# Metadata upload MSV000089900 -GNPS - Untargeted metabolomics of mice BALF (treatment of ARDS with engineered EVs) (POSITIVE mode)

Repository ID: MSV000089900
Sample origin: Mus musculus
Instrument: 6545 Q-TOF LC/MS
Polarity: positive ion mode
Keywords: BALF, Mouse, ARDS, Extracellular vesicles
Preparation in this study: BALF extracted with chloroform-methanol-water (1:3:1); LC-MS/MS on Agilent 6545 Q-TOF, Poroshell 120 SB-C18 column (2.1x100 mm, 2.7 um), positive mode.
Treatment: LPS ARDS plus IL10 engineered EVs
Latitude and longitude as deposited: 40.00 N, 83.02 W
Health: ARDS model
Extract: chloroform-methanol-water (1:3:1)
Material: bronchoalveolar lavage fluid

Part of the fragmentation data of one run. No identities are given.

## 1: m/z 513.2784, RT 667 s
+ (below 10%): [254.1410	306.1567	320.1777	366.1373	495.2854	505.2924]
++++ (above 70% of base peak): [513.2778]

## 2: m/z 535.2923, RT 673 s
+ (below 10%): [89.0577	133.0848	284.1407	289.1568	297.1341	353.2229	422.9224	513.7840]
++++ (above 70% of base peak): [535.2906]

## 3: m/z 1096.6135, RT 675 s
+ (below 10%): [686.5377	793.9286	806.5881	870.1384	879.8662	934.2213	970.1692	1008.0885	1014.6510	1019.7516	1021.2152	1050.8292	1054.3046	1061.6698	1066.9026	1087.8228	1091.1846	1091.5281	1092.9928	1093.4586	1093.5895	1094.5443	1094.8115	1095.0682]
++++ (above 70% of base peak): [1096.6133]

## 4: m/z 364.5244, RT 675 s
++ (10-30%): [71.0481	133.0863	199.1205	205.0886	263.1186	271.1300	303.1118	321.1173	362.3677]
+++ (30-70%): [153.0478	164.0429	196.0864	262.1228	291.8092]
++++ (above 70% of base peak): [89.0609	111.0418	210.1127	240.1109	277.0946	291.1453	306.1575]

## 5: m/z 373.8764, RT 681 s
+ (below 10%): [89.0615	132.0582	133.0862	155.1015	175.0557	177.1166	199.1227	210.1158	252.0886	254.1400	256.7178	263.1039	276.1530	282.2433	287.1449	310.0286	323.1704	324.1686	367.2126]
++++ (above 70% of base peak): [373.8752]

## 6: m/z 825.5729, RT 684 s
+ (below 10%): [81.0297	508.5511	622.3751	625.2105	647.4441	706.1809	745.8334	754.1887	771.0085	784.8541	785.4513	785.7200	797.9846	802.8839	806.0349	806.7648	813.6752	817.5894	818.4177	820.0248	821.6970	821.9109	822.2364	822.8062	822.8693	823.2301	823.9473]
++++ (above 70% of base peak): [825.5731]

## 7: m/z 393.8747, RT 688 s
+ (below 10%): [73.0257	80.0545	87.0418	89.0595	102.0640	122.0562	123.0398	133.0819	144.0732	161.0628	162.0785	176.9853	177.1120	218.0974	221.1316	260.0839	303.1146	321.1176	379.1914	381.7106]
++++ (above 70% of base peak): [393.8758]

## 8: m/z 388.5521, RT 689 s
++ (10-30%): [175.0548	219.9095	286.3101	356.2285	386.8262]
+++ (30-70%): [89.0600	144.0744	177.1101	221.1062	235.7324	254.1437	265.1248	287.1266	372.1898	382.2182]
++++ (above 70% of base peak): [131.0660	155.0652	221.1332]

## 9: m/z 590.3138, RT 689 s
+ (below 10%): [442.6895	560.8485	561.3397	585.7441	585.8165]
++ (10-30%): [560.3438]
++++ (above 70% of base peak): [590.3126]

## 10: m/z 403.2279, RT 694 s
+ (below 10%): [91.0753	133.0832	144.0788	146.0908	177.1142	199.0956	210.1166	219.0776	221.1071	232.2106	396.1846	396.8958	397.2343]
++++ (above 70% of base peak): [403.2274]

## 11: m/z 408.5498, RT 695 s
+ (below 10%): [86.0937	277.0938	284.1338	331.1647	367.1075	394.8096]
++ (10-30%): [138.0511	177.1096	221.1340	391.4501]
+++ (30-70%): [133.0852	183.0778	321.1207	393.8669	394.2068]
++++ (above 70% of base peak): [89.0585]

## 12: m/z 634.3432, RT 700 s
+ (below 10%): [60.0805	79.0558	133.0825	177.1132	441.2756	556.0953	604.6295	605.3680	620.6739	630.6560	632.6067]
++ (10-30%): [604.8708]
+++ (30-70%): [604.3682]
++++ (above 70% of base peak): [634.3380]
